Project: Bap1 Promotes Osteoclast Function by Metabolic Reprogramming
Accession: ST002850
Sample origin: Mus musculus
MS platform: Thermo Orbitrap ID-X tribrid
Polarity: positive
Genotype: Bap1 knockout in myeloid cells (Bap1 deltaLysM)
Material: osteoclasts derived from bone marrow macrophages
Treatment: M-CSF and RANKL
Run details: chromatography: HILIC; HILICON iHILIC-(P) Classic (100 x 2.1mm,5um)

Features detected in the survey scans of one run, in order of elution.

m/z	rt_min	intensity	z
171.102	3.09	7.0e3	-
209.117	3.09	5.4e3	-
99.056	3.09	4.2e3	-
164.057	3.12	5.7e4	-
115.087	3.12	5.4e4	-
132.056	3.12	4.3e4	-
129.102	3.12	1.8e4	-
95.086	3.12	1.4e4	-
272.197	3.12	1.3e4	-
324.202	3.12	1.2e4	-
406.353	3.12	1.2e4	-
269.175	3.12	1.0e4	-
341.009	3.12	9.4e3	-
237.149	3.12	8.8e3	-
113.107	3.12	8.0e3	-
227.128	3.12	7.5e3	-
231.143	3.12	7.0e3	-
269.222	3.12	6.7e3	-
93.034	3.12	6.0e3	-
228.196	3.15	3.2e4	-
291.999	3.15	8.6e3	-
121.040	3.15	8.1e3	-
334.186	3.15	7.0e3	-
123.117	3.15	6.9e3	-
362.327	3.18	4.8e4	-
111.067	3.18	1.4e4	-
362.217	3.18	9.4e3	-
197.117	3.18	8.4e3	-
186.124	3.18	7.5e3	-
228.159	3.18	6.3e3	-
482.405	3.18	5.7e3	-
190.097	3.18	5.6e3	-
242.284	3.21	4.0e4	-
290.002	3.21	1.2e4	-
316.200	3.21	9.4e3	-
103.131	3.21	7.4e3	-
178.086	3.21	7.3e3	-
195.102	3.21	6.2e3	-
271.154	3.21	5.4e3	-
325.201	3.21	5.2e3	-
239.175	3.24	5.4e4	1
76.076	3.24	4.7e4	-
108.068	3.24	1.6e4	-
184.072	3.24	1.2e4	-
722.016	3.24	9.9e3	-
188.128	3.24	9.9e3	-
231.124	3.24	9.8e3	-
157.086	3.24	9.6e3	-
208.118	3.24	8.0e3	-
239.164	3.24	7.2e3	-
253.180	3.24	6.3e3	-
96.056	3.24	5.3e3	-
123.080	3.27	9.0e4	-
144.102	3.27	7.5e4	-
282.191	3.27	3.1e4	-
120.084	3.27	2.2e4	-
286.310	3.27	2.2e4	-
149.060	3.27	2.0e4	-
166.090	3.27	1.8e4	-
383.218	3.27	1.4e4	-
107.049	3.27	1.4e4	-
139.095	3.27	1.3e4	-
384.178	3.27	1.1e4	-
714.028	3.27	9.1e3	-
114.055	3.27	7.1e3	-
180.138	3.27	6.9e3	-
412.254	3.27	6.7e3	-
417.555	3.27	6.4e3	-
151.112	3.27	6.2e3	-
79.230	3.27	6.2e3	-
420.259	3.27	6.2e3	-
252.159	3.27	5.0e3	-
271.166	3.27	4.9e3	-
284.295	3.30	4.3e4	-
194.085	3.30	2.5e4	-
102.046	3.30	2.2e4	-
131.049	3.30	1.9e4	-
416.425	3.30	1.8e4	-
174.077	3.30	1.3e4	-
659.337	3.30	7.9e3	-
195.088	3.30	7.3e3	-
609.057	3.30	7.0e3	-
380.228	3.30	6.2e3	-
350.217	3.30	5.8e3	-
210.050	3.30	5.7e3	-
229.143	3.30	5.2e3	-
93.070	3.33	1.3e4	-
132.066	3.33	1.3e4	-
194.118	3.33	1.1e4	-
130.050	3.33	7.0e3	-
152.071	3.36	2.7e4	-
106.086	3.36	1.9e4	-
89.071	3.36	1.8e4	-
144.081	3.36	1.7e4	-
123.092	3.36	1.7e4	-
436.394	3.36	1.0e4	-
341.045	3.36	9.3e3	-
160.097	3.36	9.2e3	-
94.065	3.36	9.2e3	-
87.092	3.36	9.1e3	-
368.425	3.39	6.5e4	-
181.038	3.39	5.0e4	-
710.071	3.39	2.1e4	-
276.196	3.39	1.6e4	-
196.067	3.39	9.4e3	-
445.055	3.39	7.4e3	-
79.008	3.39	5.7e3	-
228.098	3.42	6.8e4	-
74.096	3.48	1.6e5	-
289.041	3.48	1.4e5	-
91.029	3.51	1.6e5	-
102.128	3.51	1.6e5	-
105.045	3.54	1.3e5	-
721.056	3.54	1.1e5	-
716.062	3.94	1.4e5	-
247.167	3.94	1.2e5	-
660.064	3.97	8.8e4	-
333.329	3.97	3.5e4	-
98.071	4.00	1.5e5	-
162.076	4.00	1.2e5	-
74.096	4.00	8.8e4	-
606.062	4.00	6.6e4	-
687.216	4.03	1.6e5	-
348.326	4.03	1.5e5	1
139.050	4.03	7.6e4	-
352.124	4.03	3.2e4	-
79.008	4.03	2.2e4	-
79.451	4.03	2.1e4	-
184.072	4.06	5.3e4	-
230.047	4.06	4.5e4	-
364.552	4.06	4.2e4	-
449.225	4.06	4.2e4	-
134.071	4.06	2.1e4	-
874.073	4.06	1.9e4	-
311.548	4.06	1.8e4	-
79.452	4.06	1.4e4	-
138.055	4.09	1.6e5	1
222.097	4.09	1.3e5	-
210.043	4.09	9.1e4	-
88.076	4.09	6.3e4	-
224.113	4.09	6.3e4	-
272.295	4.09	6.1e4	-
232.044	4.09	5.6e4	-
168.066	4.09	3.5e4	-
244.058	4.09	3.4e4	-
144.066	4.09	3.2e4	-
720.019	4.09	2.9e4	-
604.066	4.09	2.2e4	-
96.044	4.12	4.5e4	-
366.549	4.12	3.2e4	-
132.105	4.12	2.4e4	-
427.139	4.12	2.4e4	-
194.070	4.12	2.3e4	-
312.547	4.12	1.4e4	-
181.038	4.15	9.3e4	-
175.071	4.15	7.6e4	-
186.076	4.15	7.3e4	-
130.050	4.15	2.8e4	-
196.133	4.15	2.4e4	-
158.045	4.15	2.3e4	-
362.305	4.15	1.4e4	-
112.051	4.18	1.6e5	-
127.050	4.18	7.0e4	-
164.092	4.18	2.9e4	-
126.022	4.18	2.8e4	-
318.166	4.18	2.4e4	-
348.176	4.18	2.0e4	-
290.248	4.21	1.5e5	1
687.216	4.21	1.2e5	-
183.043	4.21	9.3e4	-
173.092	4.21	7.1e4	-
384.097	4.21	5.5e4	-
206.102	4.21	4.7e4	-
527.245	4.21	4.5e4	-
799.449	4.21	3.8e4	2
410.111	4.21	3.5e4	-
221.092	4.21	3.5e4	-
326.071	4.21	3.3e4	-
238.093	4.21	3.0e4	-
201.123	4.21	2.7e4	-
358.162	4.21	2.7e4	-
181.064	4.21	2.7e4	-
271.202	4.21	2.6e4	-
302.306	4.21	2.5e4	-
808.585	4.21	2.4e4	-
412.129	4.21	2.3e4	-
203.048	4.21	1.7e4	-
782.569	4.21	1.6e4	-
284.135	4.21	1.6e4	-
270.145	4.21	1.5e4	-
128.071	4.21	1.4e4	-
308.061	4.21	1.0e4	-
248.170	4.21	8.8e3	-
227.128	4.21	7.0e3	-
104.071	4.23	1.2e5	-
144.982	4.23	1.0e5	-
148.097	4.23	7.1e4	-
244.079	4.23	5.8e4	-
304.150	4.23	5.7e4	-
248.149	4.23	5.6e4	-
